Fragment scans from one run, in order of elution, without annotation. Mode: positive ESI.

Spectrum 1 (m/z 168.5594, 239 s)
|Product m/z|rel_int|
|---|---|
|166.055|65|
|163.029|8|
|159.894|9|
|157.052|18|
|153.072|6|
|151.030|6|
|149.010|16|
|133.017|10|
|130.995|11|
|112.990|19|
|107.085|19|
|106.033|8|
|105.033|100|

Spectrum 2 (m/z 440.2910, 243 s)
|Product m/z|rel_int|
|---|---|
|440.293|97|
|438.283|25|
|422.254|5|
|323.156|6|
|317.219|5|
|316.211|19|
|315.208|100|
|314.206|6|
|291.105|6|
|277.215|8|
|257.124|7|
|199.124|13|
|185.101|7|
|180.102|6|
|170.084|7|
|126.091|14|
|124.079|6|
|110.063|5|

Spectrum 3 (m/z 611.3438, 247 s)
|Product m/z|rel_int|
|---|---|
|611.347|58|
|609.324|27|
|484.244|7|
|294.182|24|
|293.187|100|
|291.170|18|
|277.161|6|
|275.176|34|
|273.158|8|
|267.155|9|
|232.067|7|
|214.122|6|
|169.103|16|
|168.102|91|
|166.086|9|
|150.092|40|
|148.075|8|
|126.092|8|

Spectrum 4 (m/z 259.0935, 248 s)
|Product m/z|rel_int|
|---|---|
|259.094|100|
|256.145|1|

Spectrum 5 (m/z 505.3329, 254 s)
|Product m/z|rel_int|
|---|---|
|505.335|100|
|503.329|6|
|503.283|7|
|493.346|6|
|488.339|6|
|448.815|5|
|442.706|6|
|431.283|7|
|325.129|6|
|293.165|20|
|293.135|6|
|256.139|7|
|256.088|6|
|233.072|9|
|203.141|6|
|179.073|10|
|137.094|8|
|110.052|6|

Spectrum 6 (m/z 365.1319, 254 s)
|Product m/z|rel_int|
|---|---|
|365.135|100|
|363.218|9|
|356.166|3|
|355.197|2|
|348.076|2|
|347.192|2|
|323.025|2|
|308.202|2|
|243.103|3|
|237.061|2|
|205.113|2|
|192.056|2|
|191.096|2|
|159.102|2|
|140.068|2|
|132.015|2|
|125.104|2|
|99.037|2|

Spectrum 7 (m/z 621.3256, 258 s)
|Product m/z|rel_int|
|---|---|
|619.384|20|
|619.297|15|
|590.300|44|
|589.297|100|
|466.231|27|
|465.230|22|
|464.214|32|
|406.218|14|
|405.196|15|
|393.194|14|
|348.220|17|
|346.189|19|
|337.105|25|
|333.186|14|
|301.156|16|
|299.142|41|
|254.134|13|
|191.069|17|

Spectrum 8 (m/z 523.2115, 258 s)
|Product m/z|rel_int|
|---|---|
|523.214|100|
|521.333|36|
|521.304|45|
|521.246|14|
|520.333|14|
|520.292|19|
|492.207|12|
|479.222|11|
|476.297|11|
|463.755|11|
|441.129|13|
|439.098|14|
|279.210|13|
|275.137|14|
|244.095|13|
|209.132|13|
|201.132|19|
|175.111|14|

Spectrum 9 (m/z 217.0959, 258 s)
|Product m/z|rel_int|
|---|---|
|217.098|100|
|215.026|8|
|206.087|6|
|206.042|3|
|205.121|5|
|200.874|4|
|197.011|8|
|195.054|16|
|195.012|5|
|194.115|6|
|194.089|5|
|186.074|7|
|177.090|4|
|163.072|6|
|156.964|9|
|105.034|26|
|100.990|4|

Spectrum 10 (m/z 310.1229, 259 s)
|Product m/z|rel_int|
|---|---|
|310.127|25|
|293.210|9|
|285.155|6|
|279.087|11|
|257.186|5|
|254.063|20|
|223.019|16|
|198.003|8|
|184.970|9|
|167.952|6|
|166.955|100|
|159.117|5|
|121.101|5|
|120.025|6|
|118.032|38|
|116.014|19|
|100.021|25|
|85.065|5|

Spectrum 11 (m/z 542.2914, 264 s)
|Product m/z|rel_int|
|---|---|
|542.285|23|
|540.633|1|
|540.337|2|
|523.370|1|
|498.486|3|
|485.214|2|
|484.226|3|
|483.220|7|
|424.199|1|
|382.190|2|
|381.185|6|
|377.240|2|
|339.176|2|
|337.106|8|
|233.077|2|
|163.119|3|
|162.112|100|
|116.016|2|

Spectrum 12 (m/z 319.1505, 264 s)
|Product m/z|rel_int|
|---|---|
|317.248|52|
|317.170|55|
|304.030|42|
|296.148|43|
|263.180|57|
|259.060|48|
|253.192|41|
|229.039|45|
|222.098|41|
|213.156|51|
|198.080|71|
|196.070|46|
|189.094|43|
|171.081|45|
|151.062|75|
|150.064|100|
|145.101|41|
|131.084|65|

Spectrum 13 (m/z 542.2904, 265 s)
|Product m/z|rel_int|
|---|---|
|542.288|37|
|539.209|1|
|498.501|1|
|485.211|2|
|484.220|4|
|483.216|8|
|381.185|1|
|339.171|1|
|337.108|2|
|164.119|2|
|163.116|9|
|162.112|100|

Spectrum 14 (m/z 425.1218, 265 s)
|Product m/z|rel_int|
|---|---|
|425.123|100|
|407.286|16|
|387.328|21|
|386.316|20|
|371.285|14|
|361.054|13|
|345.213|12|
|337.081|12|
|271.062|13|
|247.119|12|
|202.177|13|
|171.102|17|
|163.071|22|
|162.978|12|
|132.084|15|
|130.064|29|
|105.035|28|
|89.061|17|

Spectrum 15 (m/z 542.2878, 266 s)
|Product m/z|rel_int|
|---|---|
|542.293|28|
|540.173|2|
|539.319|2|
|539.264|2|
|539.211|2|
|483.221|11|
|425.217|2|
|381.187|5|
|381.140|3|
|339.175|4|
|337.106|6|
|307.156|2|
|233.077|3|
|224.090|2|
|217.100|2|
|172.948|2|
|163.117|10|
|162.112|100|

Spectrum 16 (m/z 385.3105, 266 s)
|Product m/z|rel_int|
|---|---|
|385.314|100|
|367.301|14|
|365.229|11|
|349.280|12|
|302.124|13|
|291.066|10|
|266.810|14|
|213.163|13|
|211.152|10|
|163.113|10|
|159.114|19|
|149.131|10|
|149.061|17|
|142.079|12|
|133.100|13|
|130.097|18|
|125.060|11|
|119.087|16|

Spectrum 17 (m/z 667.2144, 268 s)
|Product m/z|rel_int|
|---|---|
|665.368|2|
|611.131|3|
|377.211|3|
|354.101|26|
|353.231|5|
|353.099|100|
|353.013|2|
|351.148|3|
|339.140|2|
|338.108|9|
|337.105|72|
|261.103|2|
|229.113|3|
|197.010|2|
|183.112|3|
|163.074|3|
|156.111|2|
|147.122|2|

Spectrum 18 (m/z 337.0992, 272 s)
|Product m/z|rel_int|
|---|---|
|335.220|100|
|335.190|28|
|335.084|12|
|317.196|13|
|303.046|6|
|295.228|6|
|291.199|7|
|263.079|7|
|240.217|6|
|233.124|6|
|219.141|6|
|201.126|6|
|191.076|6|
|165.090|23|
|153.089|7|
|151.100|8|
|105.032|9|
|95.085|6|

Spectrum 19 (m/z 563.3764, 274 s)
|Product m/z|rel_int|
|---|---|
|563.375|100|
|561.342|7|
|561.238|2|
|560.301|2|
|548.687|2|
|543.292|2|
|423.268|2|
|391.233|2|
|379.134|2|
|371.146|2|
|354.098|2|
|353.098|7|
|337.102|3|
|291.163|2|
|251.080|2|
|232.129|2|
|157.113|2|
|129.101|2|

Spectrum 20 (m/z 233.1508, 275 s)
|Product m/z|rel_int|
|---|---|
|233.149|100|
|222.112|17|
|221.116|14|
|220.053|12|
|219.158|11|
|218.073|15|
|215.009|9|
|212.120|12|
|203.004|9|
|201.096|13|
|200.169|19|
|197.015|19|
|179.002|32|
|162.932|11|
|160.028|14|
|157.155|12|
|105.036|13|
|87.019|17|

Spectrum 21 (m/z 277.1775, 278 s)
|Product m/z|rel_int|
|---|---|
|277.179|100|
|261.149|2|
|253.042|2|
|226.073|4|
|225.145|3|
|219.209|2|
|219.087|2|
|219.064|3|
|204.108|2|
|197.110|3|
|189.162|2|
|185.097|2|
|181.053|2|
|149.101|3|
|148.092|2|
|130.083|3|
|91.056|2|
|85.065|3|

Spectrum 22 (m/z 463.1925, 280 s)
|Product m/z|rel_int|
|---|---|
|463.194|100|
|461.337|3|
|461.286|9|
|461.237|6|
|447.655|3|
|427.324|3|
|412.177|3|
|407.278|3|
|376.428|4|
|347.106|5|
|275.985|3|
|255.157|3|
|243.087|6|
|211.008|3|
|195.151|3|
|142.120|3|
|125.097|3|
|123.043|3|

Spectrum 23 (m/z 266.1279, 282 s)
|Product m/z|rel_int|
|---|---|
|247.050|22|
|238.098|79|
|237.063|41|
|219.068|47|
|219.051|44|
|210.064|100|
|209.002|29|
|191.040|42|
|190.992|34|
|182.034|100|
|173.083|45|
|163.075|40|
|163.011|62|
|154.002|57|
|145.087|26|
|139.999|50|
|126.008|26|
|89.022|69|

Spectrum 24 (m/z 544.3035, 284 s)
|Product m/z|rel_int|
|---|---|
|544.302|35|
|542.335|4|
|541.274|8|
|511.312|8|
|485.232|6|
|419.216|8|
|418.212|38|
|404.190|6|
|403.185|7|
|359.198|5|
|358.200|7|
|338.112|5|
|337.104|19|
|251.114|8|
|233.078|9|
|230.066|7|
|163.115|7|
|162.112|100|

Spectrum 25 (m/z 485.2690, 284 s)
|Product m/z|rel_int|
|---|---|
|485.268|22|
|483.251|4|
|483.200|3|
|483.166|4|
|465.324|3|
|435.334|4|
|426.188|9|
|324.166|5|
|214.094|3|
|205.163|5|
|191.111|5|
|189.165|4|
|174.060|5|
|163.113|8|
|163.048|3|
|162.113|100|
|161.132|8|
|123.099|4|

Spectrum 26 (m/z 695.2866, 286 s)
|Product m/z|rel_int|
|---|---|
|695.296|100|
|693.372|11|
|678.414|14|
|636.300|14|
|635.269|27|
|575.239|11|
|526.793|13|
|470.063|11|
|450.260|11|
|431.326|10|
|384.176|13|
|383.165|14|
|365.123|15|
|353.209|10|
|304.168|16|
|301.146|13|
|170.105|13|
|169.103|16|

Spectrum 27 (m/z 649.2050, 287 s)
|Product m/z|rel_int|
|---|---|
|647.330|2|
|647.196|2|
|573.110|2|
|417.258|2|
|340.119|2|
|338.110|19|
|338.067|2|
|337.237|2|
|337.104|100|
|337.054|6|
|336.188|2|
|336.097|2|
|335.216|2|
|335.087|18|
|333.202|2|
|261.106|4|
|227.095|2|
|209.137|2|

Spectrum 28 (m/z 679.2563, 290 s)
|Product m/z|rel_int|
|---|---|
|679.257|3|
|677.434|9|
|677.377|4|
|677.314|7|
|676.418|4|
|539.291|3|
|407.205|3|
|367.144|4|
|366.140|22|
|365.134|100|
|365.086|4|
|363.183|4|
|351.187|3|
|338.108|15|
|337.106|56|
|283.188|4|
|229.957|3|
|138.098|3|

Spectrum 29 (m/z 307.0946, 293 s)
|Product m/z|rel_int|
|---|---|
|307.096|100|
|305.205|6|
|305.179|13|
|305.145|5|
|290.185|7|
|284.178|8|
|271.218|7|
|255.255|7|
|251.031|5|
|189.160|7|
|179.143|5|
|173.130|6|
|155.054|7|
|140.988|7|
|134.094|6|
|123.042|7|
|121.098|6|
|80.058|6|

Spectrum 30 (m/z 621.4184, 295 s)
|Product m/z|rel_int|
|---|---|
|621.419|100|
|619.481|3|
|619.384|4|
|619.316|4|
|469.326|6|
|449.113|3|
|431.262|3|
|424.159|3|
|365.132|2|
|307.095|4|
|261.027|3|
|233.080|3|
|188.018|3|
|185.059|3|
|129.068|4|
|126.107|3|
|120.043|3|
|99.039|4|

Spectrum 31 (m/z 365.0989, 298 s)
|Product m/z|rel_int|
|---|---|
|365.102|100|
|363.232|4|
|345.157|2|
|325.143|3|
|309.257|3|
|305.242|3|
|285.222|3|
|282.873|2|
|209.102|2|
|201.124|3|
|193.133|4|
|172.075|3|
|165.053|2|
|159.120|3|
|156.967|4|
|146.106|3|
|109.065|4|
|107.087|3|

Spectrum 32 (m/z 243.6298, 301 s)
|Product m/z|rel_int|
|---|---|
|241.126|38|
|236.134|37|
|233.129|49|
|232.125|100|
|231.083|38|
|224.125|46|
|215.117|60|
|213.043|31|
|207.122|72|
|205.040|37|
|201.166|35|
|179.142|34|
|177.047|43|
|138.043|44|
|135.113|44|
|105.045|46|
|103.092|40|
|81.069|35|

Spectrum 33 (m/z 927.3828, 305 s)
|Product m/z|rel_int|
|---|---|
|927.384|100|
|924.012|13|
|923.014|37|
|922.908|5|
|868.378|6|
|867.354|23|
|807.342|10|
|747.306|5|
|627.277|4|
|515.372|5|
|511.315|4|
|438.196|7|
|437.191|8|
|365.211|9|
|305.185|4|
|246.921|4|
|193.103|5|
|179.086|6|

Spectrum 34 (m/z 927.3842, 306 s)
|Product m/z|rel_int|
|---|---|
|927.385|100|
|924.997|4|
|924.012|14|
|923.017|28|
|868.363|8|
|867.355|18|
|808.349|5|
|807.335|6|
|747.310|4|
|687.293|4|
|678.971|4|
|627.273|4|
|438.194|5|
|437.197|8|
|365.212|5|
|219.114|5|
|179.083|4|
|167.087|4|

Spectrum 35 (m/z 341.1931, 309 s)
|Product m/z|rel_int|
|---|---|
|341.195|100|
|339.216|6|
|339.110|14|
|319.119|4|
|313.207|5|
|301.136|4|
|285.055|4|
|269.135|8|
|266.738|7|
|188.145|4|
|163.144|4|
|163.076|77|
|151.151|4|
|111.078|4|
|105.030|4|
|101.073|5|
|83.088|6|
|82.051|4|

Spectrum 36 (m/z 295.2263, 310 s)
|Product m/z|rel_int|
|---|---|
|295.229|100|
|279.227|24|
|278.218|9|
|277.218|51|
|261.224|10|
|249.230|12|
|231.214|15|
|179.148|17|
|167.104|10|
|165.132|12|
|155.116|11|
|137.094|14|
|127.114|16|
|125.095|12|
|111.081|12|
|105.034|10|
|95.087|21|
|81.067|12|

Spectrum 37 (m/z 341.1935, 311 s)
|Product m/z|rel_int|
|---|---|
|341.191|100|
|339.107|18|
|320.680|6|
|304.216|6|
|288.212|5|
|279.118|9|
|263.291|6|
|263.119|5|
|213.118|6|
|199.149|5|
|191.947|5|
|164.091|5|
|164.004|6|
|163.156|6|
|163.076|76|
|112.052|5|
|106.040|4|
|105.037|18|

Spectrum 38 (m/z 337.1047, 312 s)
|Product m/z|rel_int|
|---|---|
|337.105|100|
|335.219|13|

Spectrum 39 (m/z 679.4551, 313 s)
|Product m/z|rel_int|
|---|---|
|679.460|77|
|677.389|5|
|677.315|5|
|676.411|4|
|416.289|5|
|415.282|31|
|410.319|5|
|367.220|4|
|367.144|6|
|366.139|34|
|365.135|100|
|363.178|4|
|357.286|5|
|338.107|8|
|337.103|44|
|335.216|5|
|227.122|4|
|143.106|4|

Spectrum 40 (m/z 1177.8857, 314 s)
|Product m/z|rel_int|
|---|---|
|787.601|6|
|786.596|22|
|785.594|40|
|767.585|2|
|376.292|3|
|375.290|13|
|359.285|3|
|358.282|26|
|357.279|100|
|340.269|1|
|339.268|6|
|321.257|1|
|275.200|1|
|247.167|2|
|243.208|2|
|221.153|2|
|215.180|2|
|195.138|2|

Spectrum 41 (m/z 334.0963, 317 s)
|Product m/z|rel_int|
|---|---|
|334.097|21|
|215.023|3|
|197.013|3|
|179.002|2|
|151.066|1|
|150.063|12|
|149.059|100|
|105.033|10|

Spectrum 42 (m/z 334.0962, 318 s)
|Product m/z|rel_int|
|---|---|
|334.096|29|
|285.065|2|
|215.022|4|
|197.012|4|
|179.001|2|
|160.991|1|
|151.064|1|
|150.063|15|
|149.059|100|
|105.033|12|

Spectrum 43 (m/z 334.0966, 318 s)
|Product m/z|rel_int|
|---|---|
|334.097|33|
|285.064|1|
|215.023|3|
|197.011|3|
|179.002|2|
|160.992|1|
|151.066|2|
|150.063|13|
|149.060|100|
|106.038|1|
|105.033|10|

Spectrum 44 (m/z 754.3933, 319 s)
|Product m/z|rel_int|
|---|---|
|442.278|2|
|442.212|5|
|441.281|24|
|441.209|22|
|440.277|100|
|422.267|13|
|401.341|2|
|384.336|3|
|379.223|5|
|337.104|7|
|315.124|9|
|301.262|3|
|300.261|9|
|299.259|50|
|268.262|10|
|216.060|3|
|150.062|6|
|149.060|82|

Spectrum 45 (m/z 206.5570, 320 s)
|Product m/z|rel_int|
|---|---|
|204.050|6|
|201.208|4|
|198.016|5|
|197.013|22|
|195.044|5|
|195.017|4|
|178.999|16|
|165.109|13|
|161.992|5|
|161.161|4|
|161.134|5|
|154.976|4|
|151.986|4|
|148.084|5|
|119.086|6|
|106.036|5|
|105.034|100|
|105.011|5|

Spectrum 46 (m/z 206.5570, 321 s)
|Product m/z|rel_int|
|---|---|
|204.054|11|
|202.830|4|
|197.011|27|
|196.125|7|
|196.037|5|
|195.054|28|
|195.008|5|
|179.003|19|
|168.979|5|
|166.094|9|
|165.109|9|
|150.986|6|
|124.087|4|
|116.999|4|
|106.037|16|
|105.033|100|
|90.947|4|
|77.039|6|

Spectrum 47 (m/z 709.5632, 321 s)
|Product m/z|rel_int|
|---|---|
|417.084|4|
|399.075|3|
|396.674|1|
|358.283|3|
|357.277|8|
|337.102|4|
|334.099|1|
|317.266|2|
|316.129|3|
|315.123|12|
|300.264|2|
|299.258|5|
|282.260|1|
|281.245|7|
|263.237|2|
|150.063|11|
|149.059|100|
|105.034|2|

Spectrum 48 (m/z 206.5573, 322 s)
|Product m/z|rel_int|
|---|---|
|205.053|8|
|204.056|42|
|197.010|33|
|195.053|20|
|179.000|18|
|177.040|5|
|165.109|9|
|150.982|6|
|145.107|6|
|127.958|6|
|125.987|5|
|108.973|5|
|106.035|8|
|105.033|100|
|95.047|5|
|91.051|6|
|84.066|7|
|77.037|8|

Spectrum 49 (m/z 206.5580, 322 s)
|Product m/z|rel_int|
|---|---|
|198.017|7|
|197.014|14|
|195.049|12|
|186.044|6|
|181.083|6|
|179.116|5|
|178.999|15|
|177.011|4|
|168.993|7|
|166.098|11|
|165.114|34|
|160.991|9|
|149.076|6|
|148.083|9|
|137.051|5|
|119.084|4|
|105.034|100|
|77.038|15|

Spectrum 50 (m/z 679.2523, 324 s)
|Product m/z|rel_int|
|---|---|
|677.442|4|
|440.276|1|
|387.188|2|
|367.139|3|
|366.139|26|
|366.101|2|
|365.229|1|
|365.137|100|
|365.061|3|
|363.129|2|
|339.114|2|
|338.229|1|
|338.106|11|
|337.105|57|
|259.173|2|
|245.235|2|
|149.058|2|
|89.060|2|

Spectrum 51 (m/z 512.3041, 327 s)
|Product m/z|rel_int|
|---|---|
|512.303|27|
|494.289|9|
|388.291|6|
|387.289|22|
|375.237|6|
|374.237|11|
|369.272|5|
|362.233|6|
|293.328|4|
|292.162|6|
|277.230|4|
|211.153|5|
|189.125|10|
|177.090|5|
|152.080|13|
|151.077|100|
|126.022|29|
|123.082|5|

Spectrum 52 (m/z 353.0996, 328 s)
|Product m/z|rel_int|
|---|---|
|353.104|79|
|351.255|11|
|289.172|4|
|277.869|4|
|267.174|3|
|234.080|20|
|233.079|100|
|227.107|4|
|221.021|5|
|217.135|4|
|155.106|4|
|151.112|4|
|148.993|4|
|143.088|4|
|137.066|4|
|123.045|5|
|123.007|4|
|81.069|5|

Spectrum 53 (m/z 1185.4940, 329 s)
|Product m/z|rel_int|
|---|---|
|1185.495|100|
|1127.454|3|
|1126.481|11|
|1125.483|16|
|1066.444|5|
|1065.450|9|
|1007.432|4|
|1006.392|3|
|1005.419|4|
|948.430|2|
|945.411|6|
|885.388|3|
|826.382|4|
|825.367|3|
|765.354|2|
|585.261|3|
|233.145|2|
|207.115|2|

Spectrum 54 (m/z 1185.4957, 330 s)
|Product m/z|rel_int|
|---|---|
|1185.495|100|
|1126.464|6|
|1125.481|11|
|1067.461|2|
|1066.462|5|
|1065.453|9|
|1006.434|5|
|1005.429|5|
|946.423|3|
|946.377|3|
|945.417|4|
|765.347|3|
|658.983|2|
|645.294|4|
|251.142|3|
|183.116|5|
|179.087|3|
|169.102|2|

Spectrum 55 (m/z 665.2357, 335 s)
|Product m/z|rel_int|
|---|---|
|663.342|4|
|662.338|1|
|662.303|2|
|353.124|6|
|353.093|2|
|352.124|26|
|351.120|100|
|351.049|1|
|339.105|2|
|338.106|10|
|337.104|62|
|337.046|2|
|335.135|1|
|242.281|2|
|170.169|1|
|149.059|2|
|147.999|1|
|121.101|1|

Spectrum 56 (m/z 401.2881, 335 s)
|Product m/z|rel_int|
|---|---|
|401.287|100|
|399.318|1|
|399.294|1|
|399.240|1|
|399.074|1|
|353.805|1|
|345.148|2|
|330.209|1|
|274.250|1|
|231.186|1|
|215.014|2|
|189.168|1|
|178.133|1|
|164.079|1|
|149.059|1|
|128.901|1|
|95.083|1|
|81.066|1|

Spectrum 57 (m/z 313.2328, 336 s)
|Product m/z|rel_int|
|---|---|
|313.234|57|
|311.145|1|
|296.302|1|
|294.207|1|
|279.234|5|
|253.136|1|
|153.129|2|
|150.062|3|
|149.060|100|
|135.078|1|
|105.034|7|

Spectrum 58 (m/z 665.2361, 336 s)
|Product m/z|rel_int|
|---|---|
|663.433|2|
|663.412|1|
|354.143|1|
|353.124|3|
|352.124|19|
|351.120|100|
|339.105|2|
|338.109|11|
|337.104|74|
|335.127|1|
|221.142|1|

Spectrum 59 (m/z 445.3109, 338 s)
|Product m/z|rel_int|
|---|---|
|445.315|100|
|443.315|4|
|443.157|3|
|442.348|3|
|426.353|3|
|397.189|2|
|390.106|3|
|326.206|3|
|316.182|2|
|313.137|2|
|235.209|2|
|223.119|2|
|191.142|2|
|188.084|2|
|151.077|3|
|148.123|2|
|131.090|3|
|97.103|2|

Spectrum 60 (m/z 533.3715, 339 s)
|Product m/z|rel_int|
|---|---|
|533.366|100|
|531.365|9|
|531.315|5|
|517.215|3|
|505.319|3|
|360.162|2|
|351.146|9|
|337.107|3|
|308.119|6|
|307.117|26|
|209.164|2|
|205.086|3|
|193.090|10|
|150.064|3|
|149.060|66|
|124.084|2|
|113.060|4|
|105.033|5|

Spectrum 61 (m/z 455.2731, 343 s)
|Product m/z|rel_int|
|---|---|
|437.285|7|
|436.281|24|
|435.307|3|
|394.238|4|
|393.239|5|
|337.102|3|
|315.282|4|
|314.276|22|
|313.274|100|
|282.275|13|
|239.237|4|
|229.045|15|
|216.058|9|
|173.022|6|
|163.076|5|
|156.016|6|
|155.010|21|
|97.098|3|

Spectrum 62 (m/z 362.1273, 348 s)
|Product m/z|rel_int|
|---|---|
|362.127|26|
|343.153|1|
|215.022|3|
|197.013|3|
|179.004|1|
|164.080|13|
|163.075|100|
|106.036|1|
|105.033|24|

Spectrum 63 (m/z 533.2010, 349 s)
|Product m/z|rel_int|
|---|---|
|531.370|6|
|531.301|2|
|521.142|3|
|504.144|4|
|503.137|19|
|399.105|2|
|363.131|10|
|362.128|100|
|220.033|2|
|215.025|4|
|197.013|3|
|178.999|2|
|164.075|4|
|163.075|14|
|147.090|2|
|123.078|2|
|106.039|2|
|105.033|17|

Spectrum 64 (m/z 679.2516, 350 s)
|Product m/z|rel_int|
|---|---|
|676.903|3|
|676.393|2|
|367.140|2|
|366.140|13|
|365.135|60|
|339.105|3|
|338.107|24|
|337.105|100|

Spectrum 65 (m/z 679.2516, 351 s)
|Product m/z|rel_int|
|---|---|
|676.399|2|
|366.139|12|
|365.136|50|
|339.112|2|
|338.109|17|
|337.104|100|

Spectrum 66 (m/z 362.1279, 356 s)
|Product m/z|rel_int|
|---|---|
|362.129|13|
|301.111|3|
|215.023|2|
|197.012|2|
|179.001|1|
|165.080|1|
|164.079|14|
|163.075|100|
|106.037|2|
|105.033|25|

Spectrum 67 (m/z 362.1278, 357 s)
|Product m/z|rel_int|
|---|---|
|362.129|10|
|301.110|4|
|215.022|2|
|197.013|2|
|179.001|1|
|165.081|1|
|164.079|14|
|163.075|100|
|106.036|2|
|105.033|22|

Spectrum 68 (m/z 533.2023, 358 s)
|Product m/z|rel_int|
|---|---|
|522.152|2|
|521.148|5|
|504.142|4|
|503.138|13|
|400.117|2|
|399.113|8|
|381.101|3|
|364.125|2|
|363.131|11|
|362.128|100|
|301.109|3|
|215.023|4|
|197.013|4|
|179.002|3|
|164.078|2|
|163.075|19|
|149.061|3|
|105.034|11|

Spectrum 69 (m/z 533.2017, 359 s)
|Product m/z|rel_int|
|---|---|
|522.155|2|
|521.148|4|
|504.141|6|
|503.139|14|
|399.113|9|
|364.126|3|
|363.131|12|
|362.128|100|
|351.143|2|
|301.111|5|
|215.024|3|
|197.012|4|
|179.002|2|
|164.077|3|
|163.075|22|
|160.993|2|
|149.059|2|
|105.034|11|

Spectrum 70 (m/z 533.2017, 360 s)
|Product m/z|rel_int|
|---|---|
|521.150|4|
|504.141|4|
|503.139|14|
|400.115|2|
|399.112|8|
|381.099|4|
|364.127|2|
|363.132|10|
|362.128|100|
|319.046|2|
|301.109|5|
|215.023|3|
|197.012|4|
|179.001|2|
|164.079|2|
|163.076|17|
|160.991|2|
|105.033|10|

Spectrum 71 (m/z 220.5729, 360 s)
|Product m/z|rel_int|
|---|---|
|218.070|29|
|217.004|5|
|216.027|14|
|215.162|5|
|215.023|53|
|210.068|5|
|209.070|28|
|199.026|5|
|197.011|31|
|194.025|7|
|191.052|5|
|179.007|21|
|163.076|60|
|151.987|8|
|134.988|5|
|121.097|5|
|105.033|100|
|95.049|5|

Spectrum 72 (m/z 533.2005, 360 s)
|Product m/z|rel_int|
|---|---|
|522.152|2|
|521.150|4|
|504.141|3|
|503.138|10|
|400.116|1|
|399.111|6|
|381.098|1|
|364.125|2|
|363.131|12|
|362.128|100|
|301.109|3|
|215.023|2|
|197.012|2|
|179.001|1|
|164.079|1|
|163.076|12|
|160.993|1|
|105.033|6|

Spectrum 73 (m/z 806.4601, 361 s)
|Product m/z|rel_int|
|---|---|
|803.467|2|
|466.314|3|
|465.318|29|
|464.314|100|
|446.301|3|
|390.276|4|
|362.125|2|
|343.163|2|
|311.314|2|
|310.310|7|
|293.299|3|
|292.299|20|
|171.000|1|
|163.076|6|
|155.012|2|
|89.061|1|

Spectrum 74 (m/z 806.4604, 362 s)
|Product m/z|rel_int|
|---|---|
|804.474|4|
|802.472|4|
|479.079|4|
|466.320|6|
|465.318|29|
|465.275|4|
|464.313|100|
|463.266|5|
|463.225|4|
|446.313|6|
|365.141|5|
|362.127|11|
|310.309|11|
|292.301|15|
|177.109|4|
|163.074|25|
|133.083|4|
|97.100|5|

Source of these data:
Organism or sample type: Homo sapiens
Acquired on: maXis
Run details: material: feces
Data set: Danone fermentation study
